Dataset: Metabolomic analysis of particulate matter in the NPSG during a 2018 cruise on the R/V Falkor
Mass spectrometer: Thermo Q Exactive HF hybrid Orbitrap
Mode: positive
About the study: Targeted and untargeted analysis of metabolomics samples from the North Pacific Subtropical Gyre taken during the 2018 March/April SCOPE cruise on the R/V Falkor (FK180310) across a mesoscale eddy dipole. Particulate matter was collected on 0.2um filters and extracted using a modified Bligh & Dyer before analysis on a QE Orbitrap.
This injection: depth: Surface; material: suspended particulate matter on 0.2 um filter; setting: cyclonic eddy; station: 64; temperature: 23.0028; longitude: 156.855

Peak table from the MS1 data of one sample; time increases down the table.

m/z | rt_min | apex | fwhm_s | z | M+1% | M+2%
275.149 | 12.71 | 3.7e4 | 38 | - | - | -
102.022 | 12.74 | 8.7e4 | 197 | - | - | -
167.047 | 12.76 | 3.7e4 | 35 | - | - | -
158.165 | 12.77 | 4.0e4 | 22 | - | - | -
105.954 | 12.77 | 3.6e4 | 22 | - | - | -
450.270 | 12.77 | 3.4e4 | 29 | - | - | -
73.532 | 12.80 | 3.1e4 | 7 | - | - | -
313.143 | 12.82 | 3.9e4 | 79 | - | - | -
166.046 | 12.86 | 2.6e5 | 198 | - | - | -
180.044 | 12.86 | 1.1e5 | 199 | - | - | -
130.967 | 12.86 | 4.1e4 | 47 | - | - | -
157.029 | 12.86 | 3.8e4 | 37 | - | - | -
228.159 | 12.86 | 3.7e4 | 4 | - | - | -
111.067 | 12.86 | 3.0e4 | 6 | - | - | -
222.911 | 12.88 | 1.1e5 | 13 | - | - | -
408.259 | 12.88 | 4.5e4 | 113 | - | - | -
168.044 | 12.88 | 4.4e4 | 109 | - | - | -
118.123 | 12.88 | 4.3e4 | 151 | - | - | -
122.547 | 12.88 | 4.0e4 | 15 | - | - | -
166.071 | 12.88 | 3.8e4 | 17 | - | - | -
97.040 | 12.88 | 3.8e4 | 20 | - | - | -
280.902 | 12.88 | 3.7e4 | 9 | - | - | -
243.159 | 12.88 | 3.3e4 | 15 | - | - | -
331.175 | 12.88 | 3.1e4 | 8 | - | - | -
348.238 | 12.88 | 3.1e4 | 15 | - | - | -
164.921 | 12.90 | 1.5e5 | 15 | - | - | -
223.945 | 12.90 | 1.5e5 | 6 | - | - | -
281.936 | 12.90 | 5.7e4 | 13 | - | - | -
422.239 | 12.90 | 3.5e4 | 24 | - | - | -
273.170 | 12.90 | 3.1e4 | 20 | - | - | -
224.979 | 12.91 | 2.9e5 | 7 | - | - | -
240.957 | 12.91 | 4.6e4 | 5 | - | - | -
139.087 | 12.91 | 3.4e4 | 7 | - | - | -
171.102 | 12.93 | 2.3e5 | 587 | - | - | -
211.133 | 12.93 | 2.3e5 | 478 | - | - | -
269.035 | 12.93 | 1.8e5 | 196 | - | - | -
262.888 | 12.93 | 1.5e5 | 5 | - | - | -
337.205 | 12.93 | 4.2e4 | 37 | - | - | -
140.107 | 12.93 | 3.8e4 | 32 | - | - | -
101.071 | 12.93 | 3.5e4 | 7 | - | - | -
93.070 | 12.94 | 1.3e5 | 498 | - | - | -
235.913 | 12.94 | 7.8e4 | 77 | - | - | -
473.958 | 12.94 | 5.6e4 | 9 | - | - | -
149.060 | 12.94 | 4.5e4 | 140 | - | - | -
183.965 | 12.94 | 4.2e4 | 6 | - | - | -
376.197 | 12.94 | 3.6e4 | 12 | - | - | -
137.133 | 12.94 | 3.4e4 | 7 | - | - | -
181.122 | 12.96 | 1.8e5 | 469 | - | - | -
209.117 | 12.96 | 1.0e5 | 430 | - | - | -
135.081 | 12.96 | 8.6e4 | 443 | - | - | -
251.128 | 12.96 | 5.5e4 | 350 | - | - | -
259.118 | 12.96 | 4.7e4 | 296 | - | - | -
165.114 | 12.96 | 4.1e4 | 46 | - | - | -
277.199 | 12.96 | 4.1e4 | 53 | - | - | -
226.107 | 12.96 | 3.6e4 | 15 | - | - | -
161.133 | 12.96 | 3.4e4 | 70 | - | - | -
153.102 | 12.96 | 3.2e4 | 6 | - | - | -
204.995 | 12.97 | 3.0e5 | 61 | - | - | -
141.091 | 12.97 | 2.2e5 | 528 | - | - | -
167.071 | 12.97 | 1.1e5 | 299 | - | - | -
255.123 | 12.97 | 1.0e5 | 281 | - | - | -
195.102 | 12.97 | 1.0e5 | 422 | - | - | -
369.051 | 12.97 | 9.2e4 | 30 | - | - | -
283.154 | 12.97 | 8.7e4 | 343 | - | - | -
211.097 | 12.97 | 8.0e4 | 358 | - | - | -
141.001 | 12.97 | 4.6e4 | 189 | - | - | -
96.045 | 12.97 | 4.6e4 | 77 | - | - | -
221.117 | 12.97 | 4.1e4 | 37 | - | - | -
196.097 | 12.97 | 4.1e4 | 25 | - | - | -
222.149 | 12.97 | 3.8e4 | 27 | - | - | -
286.165 | 12.97 | 3.6e4 | 22 | - | - | -
278.212 | 12.97 | 3.5e4 | 6 | - | - | -
123.965 | 12.97 | 3.5e4 | 47 | - | - | -
227.091 | 12.97 | 3.3e4 | 16 | - | - | -
147.077 | 12.97 | 3.2e4 | 8 | - | - | -
161.970 | 12.99 | 7.5e4 | 58 | - | - | -
241.107 | 12.99 | 7.3e4 | 335 | - | - | -
182.045 | 12.99 | 7.2e4 | 99 | - | - | -
141.054 | 12.99 | 5.5e4 | 6 | - | - | -
327.180 | 12.99 | 4.6e4 | 99 | - | - | -
136.076 | 12.99 | 4.4e4 | 90 | - | - | -
251.164 | 12.99 | 4.3e4 | 175 | - | - | -
218.102 | 12.99 | 3.6e4 | 22 | - | - | -
295.190 | 12.99 | 3.2e4 | 19 | - | - | -
228.232 | 12.99 | 3.2e4 | 13 | - | - | -
130.159 | 13.02 | 7.5e4 | 28 | - | - | -
137.060 | 13.02 | 5.5e4 | 362 | - | - | -
192.102 | 13.02 | 3.4e4 | 5 | - | - | -
223.005 | 13.03 | 1.3e5 | 54 | - | - | -
353.056 | 13.03 | 7.3e4 | 39 | - | - | -
256.264 | 13.03 | 5.7e4 | 162 | - | - | -
325.201 | 13.03 | 5.1e4 | 239 | - | - | -
93.041 | 13.03 | 4.3e4 | 10 | - | - | -
102.128 | 13.03 | 4.2e4 | 24 | - | - | -
159.117 | 13.03 | 4.1e4 | 12 | - | - | -
318.155 | 13.03 | 3.6e4 | 16 | - | - | -
296.972 | 13.05 | 8.0e4 | 35 | - | - | -
153.127 | 13.05 | 5.3e4 | 381 | - | - | -
73.532 | 13.05 | 4.6e4 | 18 | - | - | -
199.181 | 13.06 | 4.0e4 | 39 | - | - | -
245.025 | 13.08 | 2.7e5 | 55 | - | - | -
237.149 | 13.08 | 8.6e4 | 367 | - | - | -
700.870 | 13.08 | 6.8e4 | 69 | - | - | -
191.107 | 13.08 | 5.1e4 | 194 | - | - | -
105.954 | 13.08 | 4.4e4 | 14 | - | - | -
336.326 | 13.08 | 4.2e4 | 15 | - | - | -
128.107 | 13.08 | 3.9e4 | 12 | - | - | -
261.005 | 13.08 | 3.6e4 | 13 | - | - | -
482.965 | 13.09 | 2.4e5 | 44 | - | - | -
293.991 | 13.09 | 1.7e5 | 33 | - | - | -
243.123 | 13.09 | 1.4e5 | 429 | - | - | -
319.988 | 13.09 | 1.3e5 | 35 | - | - | -
494.869 | 13.09 | 1.1e5 | 38 | 1 | 32 | -
318.992 | 13.09 | 9.7e4 | 37 | - | - | -
577.973 | 13.09 | 8.3e4 | 22 | - | - | -
223.133 | 13.09 | 8.1e4 | 239 | - | - | -
811.908 | 13.09 | 7.9e4 | 24 | - | - | -
711.992 | 13.09 | 7.4e4 | 20 | - | - | -
177.948 | 13.09 | 7.2e4 | 57 | - | - | -
420.901 | 13.09 | 7.0e4 | 22 | - | - | -
369.955 | 13.09 | 5.5e4 | 30 | - | - | -
119.069 | 13.09 | 5.4e4 | 214 | - | - | -
184.073 | 13.09 | 5.2e4 | 17 | - | - | -
207.102 | 13.09 | 4.9e4 | 282 | - | - | -
471.882 | 13.09 | 4.7e4 | 49 | - | - | -
279.159 | 13.09 | 4.5e4 | 24 | - | - | -
579.871 | 13.09 | 4.4e4 | 11 | - | - | -
206.102 | 13.09 | 3.6e4 | 20 | - | - | -
281.138 | 13.09 | 3.5e4 | 14 | - | - | -
345.989 | 13.11 | 1.3e5 | 24 | - | - | -
469.918 | 13.11 | 1.0e5 | 26 | - | - | -
827.947 | 13.11 | 9.3e4 | 32 | - | - | -
699.908 | 13.11 | 7.9e4 | 29 | - | - | -
698.910 | 13.11 | 7.0e4 | 22 | - | - | -
596.997 | 13.11 | 6.9e4 | 25 | - | - | -
224.128 | 13.11 | 5.0e4 | 74 | - | - | -
244.191 | 13.11 | 4.7e4 | 65 | - | - | -
253.180 | 13.11 | 4.2e4 | 31 | - | - | -
370.939 | 13.12 | 9.0e4 | 30 | - | - | -
179.981 | 13.12 | 7.5e4 | 54 | - | - | -
581.920 | 13.14 | 1.8e5 | 29 | - | - | -
767.492 | 13.14 | 1.1e5 | 19 | - | - | -
765.994 | 13.14 | 1.0e5 | 18 | - | - | -
315.180 | 13.14 | 4.2e4 | 5 | - | - | -
207.138 | 13.14 | 4.1e4 | 19 | - | - | -
880.488 | 13.15 | 2.3e5 | 17 | 1 | 76 | 34
651.000 | 13.15 | 7.6e4 | 18 | - | - | -
104.082 | 13.15 | 4.2e4 | 9 | - | - | -
220.024 | 13.15 | 4.0e4 | 24 | - | - | -
486.858 | 13.15 | 3.5e4 | 16 | - | - | -
510.846 | 13.15 | 3.3e4 | 6 | - | - | -
122.547 | 13.17 | 7.0e4 | 24 | - | - | -
462.979 | 13.17 | 4.8e4 | 14 | - | - | -
103.051 | 13.17 | 4.8e4 | 33 | - | - | -
482.002 | 13.17 | 4.1e4 | 14 | - | - | -
221.117 | 13.17 | 3.3e4 | 7 | - | - | -
333.969 | 13.18 | 3.0e5 | 32 | - | - | -
597.959 | 13.18 | 2.4e5 | 44 | - | - | -
460.983 | 13.18 | 2.3e5 | 21 | - | - | -
250.026 | 13.18 | 1.5e5 | 29 | - | - | -
364.013 | 13.18 | 1.4e5 | 20 | - | - | -
407.936 | 13.18 | 1.4e5 | 29 | - | - | -
134.027 | 13.18 | 1.3e5 | 30 | - | - | -
483.899 | 13.18 | 9.4e4 | 26 | - | - | -
94.547 | 13.18 | 8.3e4 | 44 | - | - | -
294.938 | 13.18 | 7.7e4 | 37 | - | - | -
713.888 | 13.18 | 7.7e4 | 24 | - | - | -
708.497 | 13.18 | 7.6e4 | 20 | 1 | 69 | -
826.885 | 13.18 | 7.6e4 | 21 | - | - | -
310.952 | 13.18 | 7.3e4 | 30 | - | - | -
598.893 | 13.18 | 7.2e4 | 25 | - | - | -
690.971 | 13.18 | 6.8e4 | 17 | - | - | -
826.984 | 13.18 | 6.3e4 | 20 | - | - | -
266.223 | 13.18 | 6.1e4 | 433 | - | - | -
484.961 | 13.18 | 5.7e4 | 37 | - | - | -
814.902 | 13.18 | 4.9e4 | 15 | - | - | -
369.967 | 13.18 | 4.5e4 | 21 | - | - | -
826.467 | 13.18 | 4.1e4 | 8 | - | - | -
278.961 | 13.20 | 2.9e5 | 41 | - | - | -
596.897 | 13.20 | 2.9e5 | 29 | - | - | -
575.977 | 13.20 | 2.8e5 | 22 | - | - | -
535.507 | 13.20 | 2.4e5 | 17 | 1 | 47 | -
367.958 | 13.20 | 2.3e5 | 32 | - | - | -
232.991 | 13.20 | 2.2e5 | 23 | - | - | -
711.892 | 13.20 | 1.9e5 | 24 | - | - | -
812.904 | 13.20 | 1.7e5 | 22 | - | - | -
450.896 | 13.20 | 8.0e4 | 22 | - | - | -
766.992 | 13.20 | 5.8e4 | 19 | - | - | -
653.975 | 13.20 | 3.8e4 | 4 | - | - | -
249.020 | 13.22 | 1.6e5 | 27 | - | - | -
116.001 | 13.22 | 1.6e5 | 29 | - | - | -
134.025 | 13.22 | 1.3e5 | 29 | - | - | -
823.491 | 13.22 | 8.0e4 | 17 | 1 | 79 | -
880.987 | 13.22 | 5.3e4 | 15 | - | - | -
595.480 | 13.22 | 4.0e4 | 4 | - | - | -
277.965 | 13.23 | 2.2e5 | 39 | - | - | -
135.032 | 13.23 | 1.7e5 | 31 | - | - | -
252.965 | 13.23 | 1.7e5 | 32 | - | - | -
111.039 | 13.23 | 1.3e5 | 30 | - | - | -
368.905 | 13.23 | 8.7e4 | 37 | - | - | -
